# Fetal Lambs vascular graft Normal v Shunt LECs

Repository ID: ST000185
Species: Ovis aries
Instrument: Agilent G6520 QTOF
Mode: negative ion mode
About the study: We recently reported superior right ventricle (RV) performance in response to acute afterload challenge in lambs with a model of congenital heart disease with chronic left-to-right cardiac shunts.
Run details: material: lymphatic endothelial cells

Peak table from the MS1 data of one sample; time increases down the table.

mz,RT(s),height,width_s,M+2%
230.999,564,1.9e3,13,-
149.003,564,1.2e3,29,-
271.002,564,9.1e2,9,-
422.842,565,1.1e3,16,-
280.235,566,1.1e3,42,-
263.992,566,1.1e3,28,-
164.998,566,9.8e2,38,-
181.009,567,1.9e3,19,-
305.003,567,1.0e3,11,-
323.015,567,8.9e2,5,-
396.217,568,1.0e3,41,-
181.005,569,1.8e3,14,-
186.964,569,9.5e2,11,-
127.001,569,9.2e2,31,-
115.038,570,1.4e3,31,-
235.176,570,1.0e3,16,-
408.852,570,9.6e2,18,-
182.971,572,1.2e3,14,-
246.983,573,1.7e3,21,-
256.896,573,9.8e2,5,-
239.052,573,9.2e2,8,-
424.838,574,1.3e3,42,-
262.945,574,1.0e3,5,-
424.833,575,1.0e3,11,86
336.978,575,9.7e2,12,-
323.010,575,8.9e2,16,-
291.201,576,1.1e3,9,-
311.167,576,1.0e3,7,-
202.993,577,1.6e3,26,-
231.003,579,1.7e3,19,-
285.097,579,8.8e2,4,-
196.984,580,1.5e3,68,-
129.091,580,1.2e3,106,-
270.998,580,1.1e3,34,-
182.966,581,1.4e3,61,-
262.948,581,1.2e3,5,-
231.085,581,1.0e3,13,-
302.987,581,9.7e2,8,-
304.999,581,9.1e2,11,-
412.826,582,1.2e3,27,-
